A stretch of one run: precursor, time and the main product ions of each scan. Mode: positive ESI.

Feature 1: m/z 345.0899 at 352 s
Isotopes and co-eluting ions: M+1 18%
70.0667 6
98.9888 19
100.0797 12
116.0515 6
117.9929 6
159.0219 12
160.0052 12
162.8048 6
173.0366 12
177.0285 100
178.0734 6
191.0485 74
207.1392 6
215.1604 6
226.9144 6
253.2107 6
274.1771 6
345.0934 19

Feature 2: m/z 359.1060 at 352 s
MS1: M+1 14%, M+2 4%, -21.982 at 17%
173.0348 4
191.0466 100

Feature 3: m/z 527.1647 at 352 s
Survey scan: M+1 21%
191.0485 72
359.1063 100
381.0899 16
527.1704 14

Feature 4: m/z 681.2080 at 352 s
137.9672 2
155.8268 2
177.0322 9
191.0466 57
284.3150 4
334.0357 4
345.0987 23
359.1063 43
367.0783 7
381.0899 9
513.1447 100
522.1647 4
527.1575 34
528.1647 4
535.1219 11
543.1362 4
549.1530 4
681.2067 39

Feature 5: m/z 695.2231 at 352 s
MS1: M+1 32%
191.0485 5
359.1089 26
381.0926 5
513.1447 6
525.5551 2
527.1672 100
549.1530 12
695.2165 19

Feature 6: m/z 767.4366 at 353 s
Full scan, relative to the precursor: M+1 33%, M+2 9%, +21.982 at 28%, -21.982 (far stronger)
527.1608 1
749.4078 1
767.4355 100

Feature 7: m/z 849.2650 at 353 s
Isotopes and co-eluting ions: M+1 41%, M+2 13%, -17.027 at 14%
513.1351 10
527.1543 11
681.1994 10
695.2202 2
703.1839 7
717.2097 2
767.4277 100
789.4241 5
849.2690 22

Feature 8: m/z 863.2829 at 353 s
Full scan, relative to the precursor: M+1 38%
191.0485 3
207.0199 3
358.1721 3
359.1063 7
381.0899 3
453.4217 3
513.1478 4
527.1672 82
549.1365 4
681.1921 4
695.2239 34
703.1802 3
717.2059 34
718.2187 3
746.4407 11
789.4162 4
849.2485 8
863.2758 100

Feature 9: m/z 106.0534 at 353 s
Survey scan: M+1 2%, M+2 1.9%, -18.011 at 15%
42.0360 89
43.0193 8
60.0467 100

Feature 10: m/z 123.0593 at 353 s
41.0261 21
42.0341 100
53.0415 4
60.0467 16
78.0334 7
80.0512 34
82.0553 5
123.0577 6

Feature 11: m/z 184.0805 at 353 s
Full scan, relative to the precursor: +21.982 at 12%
56.0502 13
60.0838 2
71.0748 3
84.0468 100
86.0975 9
98.9873 7
125.0032 10

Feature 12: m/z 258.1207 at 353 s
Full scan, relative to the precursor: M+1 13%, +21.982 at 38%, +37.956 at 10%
60.0849 7
71.0736 6
80.9768 3
86.0975 39
98.9775 7
104.1107 100
125.0016 32
166.0663 10
172.8312 3
184.0810 19

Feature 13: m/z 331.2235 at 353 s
60.0576 6
70.0666 17
86.1001 6
88.0791 6
98.9845 14
104.1093 12
112.0889 12
124.0089 24
139.0221 6
140.0846 6
141.0410 9
160.0067 6
185.0299 100
203.0472 9
211.1590 12
313.0961 9
314.1962 9
331.2234 14

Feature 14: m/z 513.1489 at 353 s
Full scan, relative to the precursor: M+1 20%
58.9680 4
70.0654 4
96.9743 4
104.0261 4
119.0131 4
124.0136 7
159.0128 7
177.0263 40
180.8349 4
184.0829 4
185.0280 7
191.0482 93
330.2190 7
345.0902 100
359.1003 46
367.0750 21
381.0865 11
513.1501 18

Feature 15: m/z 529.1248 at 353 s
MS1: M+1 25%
59.0404 9
70.0642 9
95.9295 9
177.0375 28
191.0424 69
192.0519 19
193.0054 73
207.0195 100
345.0876 47
359.1083 47
360.1050 37
361.0577 52
367.0858 19
375.0747 28
383.0644 19
418.2040 19
527.1631 19
529.1235 28

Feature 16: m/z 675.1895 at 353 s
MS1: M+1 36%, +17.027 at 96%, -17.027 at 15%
46.0634 11
147.1289 11
152.9992 11
191.0424 34
192.0538 23
193.0093 11
207.0236 23
227.2719 11
234.2442 11
237.7872 11
274.0696 11
277.0464 11
507.1223 82
511.1369 23
521.1431 57
529.1138 57
543.1254 34
675.1924 100

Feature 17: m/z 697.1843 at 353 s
165.2144 15
175.9714 15
187.0292 15
207.0135 44
333.3061 30
359.1030 30
360.1210 30
375.0829 30
513.1597 59
527.1599 59
528.1606 44
529.1203 100
541.2667 30
543.1352 44
551.1661 30
675.1887 30
695.2042 30
697.1843 30

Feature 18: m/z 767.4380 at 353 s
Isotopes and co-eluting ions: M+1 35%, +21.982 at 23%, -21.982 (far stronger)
767.4380 100

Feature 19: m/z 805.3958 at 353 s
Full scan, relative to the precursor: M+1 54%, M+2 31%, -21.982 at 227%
761.3843 3
767.4380 100
805.3960 29

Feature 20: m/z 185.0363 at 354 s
56.9672 80
58.9767 20
61.0836 20
67.9825 40
72.0819 20
75.9433 20
84.0043 20
87.1045 60
92.9347 20
96.0094 40
97.0449 20
97.9928 40
98.9845 80
102.9681 40
105.1126 20
111.9728 20
124.0152 60
125.0047 100

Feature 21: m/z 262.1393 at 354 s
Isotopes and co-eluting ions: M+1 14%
40.0348 4
56.9630 7
58.0661 4
59.0771 4
60.0849 4
84.0520 4
85.0302 100
86.1027 4
88.0290 7
95.0684 4
97.1031 4
98.9789 4
101.0237 14
102.0887 4
103.0423 7
134.0987 7
144.1051 14
184.9764 11

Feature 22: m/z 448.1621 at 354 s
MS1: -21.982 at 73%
57.0670 14
84.0907 14
88.8815 14
93.9045 14
104.1136 43
129.1075 14
149.0271 14
192.0499 14
194.1884 14
207.0215 14
221.0272 29
222.0271 14
239.9854 14
245.9657 14
248.7751 14
280.1004 100
361.1299 29
418.1465 92

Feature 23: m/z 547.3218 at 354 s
59.9673 1
127.0922 3
141.1045 1
152.0914 1
154.1033 1
155.0731 1
163.8462 1
169.0607 1
209.1461 1
225.7491 1
294.1663 3
311.2115 3
365.2034 4
379.0836 3
382.2314 3
400.2573 3
417.3107 3
547.3192 100

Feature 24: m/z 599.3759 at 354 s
76.0058 27
177.0918 13
185.1198 13
190.7744 13
191.0502 27
221.9433 13
224.0798 13
233.8894 13
284.9571 13
318.0768 13
345.0824 27
359.0923 27
367.3740 13
407.0223 13
415.2519 13
547.3192 100
571.3787 27
599.3845 77

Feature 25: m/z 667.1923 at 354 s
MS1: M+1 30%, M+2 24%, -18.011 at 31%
114.8493 20
128.1257 20
163.2136 20
177.0300 40
179.9383 20
191.0540 20
195.9432 20
207.0256 40
212.2182 20
227.2359 20
233.8937 20
263.7181 20
281.9521 20
305.9187 20
499.1313 100
513.1438 80
521.1238 60
527.1760 40

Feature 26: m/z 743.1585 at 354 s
142.9804 25
191.0502 25
198.8081 25
222.9788 25
223.0921 25
359.1136 50
360.0997 25
361.0577 25
375.0802 25
408.1714 25
448.1752 25
513.1501 50
527.1566 100
528.1638 50
559.1164 50
695.2264 50
696.2162 50
734.3784 75

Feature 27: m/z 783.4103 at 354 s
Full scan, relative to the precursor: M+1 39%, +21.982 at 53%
145.8260 1
157.0323 1
180.1759 1
186.9581 1
191.0560 1
199.1193 1
201.1592 1
251.9059 1
257.3215 1
265.1121 1
286.6891 1
289.7168 1
312.1742 1
739.3912 3
743.4130 6
753.4092 4
765.4188 3
783.4047 100

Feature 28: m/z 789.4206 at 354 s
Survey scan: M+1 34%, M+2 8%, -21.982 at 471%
207.0155 1
527.1695 1
577.3165 1
643.1752 1
715.3804 1
727.3723 2
728.3619 1
745.3954 7
753.4246 1
759.4079 1
771.4065 7
783.4283 6
783.9280 1
787.0081 1
789.4149 100

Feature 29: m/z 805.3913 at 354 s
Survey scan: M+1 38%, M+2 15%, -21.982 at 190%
169.0626 3
185.8950 3
190.0472 3
198.0677 3
207.0215 3
271.9310 3
285.0852 5
286.1302 3
311.8341 3
527.1727 5
539.4731 5
659.1479 5
745.4146 5
761.3804 14
768.4389 5
771.3831 5
789.4188 46
805.4000 100

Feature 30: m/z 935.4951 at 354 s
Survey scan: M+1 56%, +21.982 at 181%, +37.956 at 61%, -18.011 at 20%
177.9175 8
197.9193 8
201.8255 8
208.2082 8
214.1305 8
223.1614 8
251.1615 8
262.9678 8
289.7550 8
290.8517 8
303.0153 8
366.2516 8
514.1503 17
527.1437 17
789.3990 100
805.3960 42
862.7252 17
883.7596 17

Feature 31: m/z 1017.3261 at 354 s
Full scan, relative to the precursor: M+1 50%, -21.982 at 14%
177.8556 4
269.7384 4
310.3518 4
332.2319 4
333.0906 4
333.7347 4
544.5543 9
681.2056 22
695.2264 18
789.4070 18
849.2552 18
863.2784 9
871.2330 42
885.2726 9
907.3785 9
957.4804 22
993.1747 9
1017.3249 100

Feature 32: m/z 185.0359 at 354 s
45.9615 20
56.0513 20
56.9683 40
65.9676 20
67.0587 20
67.9837 40
82.9950 20
84.0018 40
87.1019 100
96.0136 20
98.0012 40
98.9873 60
102.9739 40
104.9096 20
105.1098 20
107.0014 20
124.0106 60
125.0032 40

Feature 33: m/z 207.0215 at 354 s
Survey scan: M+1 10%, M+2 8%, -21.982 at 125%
45.0363 50
62.0806 50
86.9590 50
102.0930 100
107.9878 100
121.0750 50
125.0268 50
130.1701 43
133.1046 43
134.0565 43
134.9823 43
135.1244 43
137.9208 43
139.9933 43
144.1592 43
148.1792 50
151.0707 50
165.0719 50

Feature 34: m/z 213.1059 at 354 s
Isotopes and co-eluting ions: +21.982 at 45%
41.0649 2
43.0185 2
56.0503 2
67.8980 2
70.0631 26
81.0502 2
82.0566 2
83.0629 7
93.0459 4
95.0644 7
97.0658 2
107.0668 2
110.0731 100
116.0741 4
122.0745 15
134.0760 4
156.0794 9
167.0986 4

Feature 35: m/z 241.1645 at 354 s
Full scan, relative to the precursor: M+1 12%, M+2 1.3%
58.0661 14
70.0655 2
81.0363 1
84.0830 9
98.1000 2
98.9761 1
128.1099 5
144.1069 2
168.1065 1
196.1027 8
213.1693 1
241.1648 100

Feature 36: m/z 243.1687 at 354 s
58.0661 8
70.0666 3
81.0452 2
84.0817 8
98.0987 3
98.9789 3
113.9880 2
124.0075 2
128.1146 4
156.0636 2
196.1008 6
198.1073 3
213.1673 3
241.1648 100
243.1725 19

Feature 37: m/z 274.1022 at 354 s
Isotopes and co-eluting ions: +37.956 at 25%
45.0325 20
55.0510 20
65.8831 20
69.0668 20
70.0666 60
84.0443 40
93.0377 20
94.0722 20
95.0507 20
96.0466 20
104.0534 20
110.0657 20
113.9925 40
115.0227 20
121.0332 100
139.0438 40
150.0584 40
169.0572 40

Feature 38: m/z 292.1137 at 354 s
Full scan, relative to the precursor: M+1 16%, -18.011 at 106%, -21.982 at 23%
60.0435 50
66.9368 100
84.0263 50
85.0302 50
98.0207 50
112.0473 50
116.0756 50
117.8646 50
118.0905 100
121.0363 100
124.0482 50
125.0252 50
129.0676 50
130.0578 50
142.0376 100
195.0885 100
223.9832 100
272.3114 100

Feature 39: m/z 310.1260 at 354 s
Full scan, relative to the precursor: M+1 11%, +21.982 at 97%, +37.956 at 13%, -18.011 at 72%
70.0690 26
98.0639 15
103.0395 20
112.0443 26
116.0711 15
121.0332 100
123.0531 15
125.0268 20
126.0582 37
130.0514 15
132.0496 15
136.0424 15
151.0430 28
167.0423 26
172.0672 20
196.0673 26
197.0505 31
213.1344 20

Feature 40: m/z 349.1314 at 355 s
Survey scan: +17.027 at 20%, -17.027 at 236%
70.0666 23
76.0254 35
84.0456 100
86.0962 23
96.0466 12
98.0319 12
121.0348 23
126.0535 12
129.0070 12
130.0482 23
142.0376 86
147.0847 64
170.0344 35
171.0806 67
199.0580 23
245.0697 23
252.1069 47
303.3116 23

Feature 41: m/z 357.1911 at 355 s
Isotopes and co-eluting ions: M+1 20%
40.9614 6
53.9399 6
59.0070 6
70.0666 92
84.0817 13
114.0601 13
116.0726 71
127.0938 13
145.0634 13
147.0813 13
155.0855 100
157.0994 13
185.1008 19
203.1134 19
212.1139 13
214.1266 19
242.1261 36
244.1838 13

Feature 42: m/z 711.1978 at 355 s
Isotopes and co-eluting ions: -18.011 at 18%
70.0643 12
84.8994 6
116.0726 6
127.0938 12
130.0851 6
155.0855 6
165.2019 6
185.0950 6
191.0483 6
203.1094 6
207.0217 18
359.1086 31
375.0750 36
458.1227 12
527.1667 93
543.1258 100
565.1177 25
711.1922 33

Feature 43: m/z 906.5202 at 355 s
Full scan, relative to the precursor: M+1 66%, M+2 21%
149.9156 2
153.1610 2
156.1057 2
162.1114 2
168.8069 2
213.1837 2
213.7627 2
215.2076 2
225.0255 2
251.9775 2
294.8949 2
384.0280 4
527.1731 7
528.1674 4
543.1356 5
711.3534 4
772.3246 4
906.5157 100

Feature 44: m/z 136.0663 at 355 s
40.9767 4
65.0134 14
67.0299 14
68.9804 5
73.8925 5
77.0446 5
82.0426 9
89.9900 5
91.0611 5
92.0265 18
94.0422 9
104.1280 5
106.0658 5
109.0580 5
119.0393 100
130.1220 5
131.1146 5
136.0654 29

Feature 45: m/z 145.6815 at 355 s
41.0388 3
43.0194 91
44.0505 6
45.0353 82
58.0661 8
59.0728 2
60.0816 44
87.0468 100

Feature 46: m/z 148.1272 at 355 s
41.0397 6
42.0424 7
43.0185 4
45.0344 3
46.9953 2
56.0513 9
57.0532 16
60.0827 4
74.0073 11
84.0456 34
85.0497 100
87.0468 10
89.0499 3

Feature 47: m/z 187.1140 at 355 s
40.9623 100
44.0486 7
55.0562 3
56.0524 3
57.0532 7
60.0795 3
68.0486 7
70.0725 3
73.0300 3
74.0061 10
82.0656 17
84.0495 10
85.0497 41
87.0521 3
88.0238 7
89.0539 3
102.0036 7
116.0756 7

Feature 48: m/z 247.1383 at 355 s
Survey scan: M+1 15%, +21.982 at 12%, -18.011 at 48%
43.0212 7
55.0573 14
56.0534 7
58.0651 14
60.0805 7
69.0773 7
70.0337 7
72.0808 100
72.9292 7
74.0206 7
74.9679 7
84.0456 82
86.0975 50
102.0590 14
118.0905 14
130.0594 14
136.0670 14
184.1021 21

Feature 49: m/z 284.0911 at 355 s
43.0120 15
45.0353 15
58.9929 15
60.0479 15
70.0678 100
71.9007 15
72.0808 29
81.0300 15
85.0302 15
86.0962 15
89.0619 15
96.0466 15
100.0247 29
104.9989 15
110.0731 58
122.0248 29
187.1139 44
220.1069 29

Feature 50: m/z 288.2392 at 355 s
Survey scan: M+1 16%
40.0340 6
42.9613 6
55.0593 6
57.0723 6
60.0849 6
67.0587 13
70.0666 19
71.0725 6
72.0820 85
82.0146 13
84.0804 26
86.0988 13
130.0915 32
169.0700 13
175.1559 13
189.1610 36
229.1701 13
288.2405 100

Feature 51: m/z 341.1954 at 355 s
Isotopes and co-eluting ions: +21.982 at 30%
53.0109 8
59.0480 8
70.0666 100
83.0629 8
84.0791 8
90.0434 8
97.0672 8
116.0756 55
127.0875 24
140.8593 16
155.0855 87
180.1252 16
181.0997 24
187.1100 24
198.1370 16
208.1151 16
209.0975 24
226.1252 40

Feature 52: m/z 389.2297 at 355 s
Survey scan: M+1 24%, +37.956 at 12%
48.9910 7
52.0382 7
69.1018 7
70.0666 22
72.0581 7
74.0629 7
77.0693 7
116.0741 15
129.0549 22
158.0962 15
173.0993 15
203.1595 15
212.1078 15
215.1190 15
226.1252 15
296.1415 15
371.2255 15
389.2286 100

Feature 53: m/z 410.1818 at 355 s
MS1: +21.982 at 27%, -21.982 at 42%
40.9992 4
43.0544 4
46.9240 4
60.0479 4
66.9402 4
74.0605 4
84.0417 4
115.0935 4
120.0026 4
138.0578 7
252.1069 7
277.1331 18
305.1353 15
323.1375 36
348.1754 7
389.2341 11
392.1787 11
410.1844 100

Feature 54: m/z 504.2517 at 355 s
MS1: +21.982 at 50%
58.0394 25
68.0057 25
72.0843 100
73.0985 25
147.0864 25
171.0879 25
173.0179 25
177.0264 25
191.0386 25
201.1234 50
220.7663 25
235.1034 50
236.8607 25
242.1742 25
257.2833 25
270.1565 25
272.1444 25
410.1816 75

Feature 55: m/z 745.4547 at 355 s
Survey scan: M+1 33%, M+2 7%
745.4535 100

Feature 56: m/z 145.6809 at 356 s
41.0397 3
43.0194 85
44.0505 5
45.0344 76
58.0662 8
59.0729 2
60.0828 45
87.0456 100

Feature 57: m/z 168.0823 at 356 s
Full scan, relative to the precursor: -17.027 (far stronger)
43.0194 7
44.0487 4
45.0354 9
56.0482 7
58.0673 5
59.0740 4
60.0817 24
68.0522 5
74.0231 4
82.0555 4
83.0642 4
87.0469 100
95.0631 60
97.0770 5
105.0479 4
107.0626 7
109.0684 7
124.0890 4

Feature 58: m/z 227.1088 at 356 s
44.0533 25
71.9985 25
79.0573 25
83.0463 25
84.0818 50
84.9992 25
95.0631 50
102.9683 25
110.0732 100
124.0107 50
125.0065 25
139.0174 21
141.0346 21
143.1134 25
145.1668 25
154.0146 25
166.0558 25
168.1468 50

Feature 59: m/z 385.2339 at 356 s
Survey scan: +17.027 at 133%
70.0691 33
88.0239 33
114.0602 33
115.0906 67
116.0758 33
122.0808 33
125.8328 33
126.0599 33
134.0322 100
136.0655 100
137.0838 33
140.1132 33
147.0507 33
175.1226 100
184.9958 33
229.1661 33
242.1700 33
255.1555 67

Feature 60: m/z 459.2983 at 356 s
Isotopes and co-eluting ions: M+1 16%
104.1152 7
130.0932 7
164.0372 7
184.0775 7
189.1670 7
191.0466 29
231.0763 7
237.2439 7
245.1205 15
253.1369 7
256.1285 7
259.1852 7
280.2632 7
290.1217 7
291.0824 7
295.2114 7
313.0818 7
459.3000 100

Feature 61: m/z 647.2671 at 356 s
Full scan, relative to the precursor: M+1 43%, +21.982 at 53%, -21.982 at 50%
42.9061 5
87.9487 5
108.8909 5
149.0308 5
169.8550 5
188.0283 5
191.0524 10
207.0260 10
208.7828 5
232.2057 5
238.8876 5
250.7701 5
280.9930 5
297.0615 5
359.1009 20
459.3000 10
587.1210 10
647.2602 100

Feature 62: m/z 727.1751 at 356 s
82.8901 18
107.8434 18
140.8944 36
142.1098 18
153.8124 18
162.1563 18
185.0857 18
192.0444 18
194.0321 18
207.0260 36
220.1196 18
222.9897 18
300.0775 18
359.1036 36
543.1427 100
559.1174 36
647.2709 53
727.1765 36

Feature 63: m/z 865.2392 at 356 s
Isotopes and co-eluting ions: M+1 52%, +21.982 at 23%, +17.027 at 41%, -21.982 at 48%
151.8630 33
153.8978 33
161.0807 33
173.0144 33
183.0703 33
201.9177 33
208.8539 33
220.2740 33
226.0135 33
231.1682 33
275.7711 67
513.1447 67
527.1801 67
529.1147 100
543.1263 100
681.2214 100
697.1855 100
719.1380 67

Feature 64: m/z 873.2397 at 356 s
149.0617 33
202.9675 33
208.0220 33
220.8918 33
251.8104 33
255.2094 33
347.1747 33
359.1116 33
361.0637 33
373.3708 33
375.0781 67
378.8299 33
385.6605 33
570.1743 67
689.2117 100
705.1754 100
727.1424 100
800.1851 67

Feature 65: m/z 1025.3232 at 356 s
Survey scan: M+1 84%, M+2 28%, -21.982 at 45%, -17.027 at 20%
48.9753 12
63.0902 12
113.8382 12
166.0105 12
206.1089 12
207.0219 23
237.9870 12
252.1495 12
309.7288 23
375.0726 12
408.9647 12
411.8488 12
471.4144 12
521.1344 12
689.1970 47
879.2548 58
1004.1685 23
1025.3257 100

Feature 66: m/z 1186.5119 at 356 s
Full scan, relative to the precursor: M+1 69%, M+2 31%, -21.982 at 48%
169.9668 5
210.0213 5
233.0524 5
251.9933 5
268.2384 5
274.2655 5
290.1025 5
302.1578 5
370.8523 5
402.1524 5
447.4295 5
476.9689 5
477.5246 5
519.2272 5
558.1242 5
689.2043 10
1025.3572 10
1186.5193 100

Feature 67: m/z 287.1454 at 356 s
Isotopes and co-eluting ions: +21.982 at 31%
44.0132 3
55.9273 3
56.0524 44
70.0655 80
84.0457 100
85.0303 6
87.0561 3
115.0560 3
127.0940 3
130.0516 3
150.0345 3
155.0874 6
174.9516 3
177.0378 3
185.0264 3
186.0256 3
230.1117 3
253.1145 3

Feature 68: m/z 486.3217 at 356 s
45.0457 8
70.0702 8
136.9917 8
157.1225 8
169.1031 8
171.8186 8
191.0447 41
230.0541 8
241.8661 8
254.1598 8
318.0749 16
337.7989 8
339.0632 8
340.0628 8
359.1009 33
381.0817 16
469.2839 16
486.3235 100

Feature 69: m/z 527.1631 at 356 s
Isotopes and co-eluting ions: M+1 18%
191.0466 67
359.1009 100
381.0872 16
527.1704 19

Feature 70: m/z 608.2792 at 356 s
71.9973 6
98.8714 6
191.0466 84
207.0179 12
216.2378 6
353.0942 12
357.9966 6
359.0983 100
360.1030 6
374.0500 6
375.0672 6
380.0755 6
381.0954 12
521.1472 29
522.1423 12
527.1575 49
528.1680 12
543.1296 34

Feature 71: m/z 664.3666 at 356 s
76.9880 14
129.1061 14
136.0688 14
153.8960 14
166.0866 14
177.2099 14
191.0466 14
196.1895 14
206.2240 14
212.8967 14
215.2264 14
310.6942 14
428.0450 43
524.0869 29
527.1704 29
542.0919 29
559.1174 29
664.3659 100

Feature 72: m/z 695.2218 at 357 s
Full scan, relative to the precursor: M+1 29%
191.0466 3
359.1036 25
381.0954 3
527.1672 100
549.1398 17
664.3550 3
695.2276 26

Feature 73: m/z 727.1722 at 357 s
150.8653 7
191.0505 15
191.2254 7
207.0239 15
208.8986 7
222.9855 7
250.1806 7
267.8518 7
276.1259 7
359.1089 22
375.0699 30
527.1608 100
543.1329 30
549.1497 22
559.1307 15
695.2276 37
695.3647 15
717.1833 15

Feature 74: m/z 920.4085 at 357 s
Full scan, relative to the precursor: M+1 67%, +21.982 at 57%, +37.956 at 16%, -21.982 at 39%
172.8721 5
179.8274 5
247.9715 5
251.0238 5
261.9255 5
264.0587 5
294.8300 5
317.7917 5
351.9411 5
359.1009 5
394.9839 10
405.6660 5
418.6848 5
432.9876 5
467.2099 10
517.4355 10
543.1427 10
920.4145 100

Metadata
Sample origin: Homo sapiens
Acquired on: ABI Sciex 6600 TripleTOF
Material: breast cancer cells
Strain: MCF-7
Genotype: YEATS7 knockdown
This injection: chromatography: Reversed phase; ACQUITY UPLC BEH Amide (100 x 2.1mm,1.7um); sample source: MCF-7 cell
Data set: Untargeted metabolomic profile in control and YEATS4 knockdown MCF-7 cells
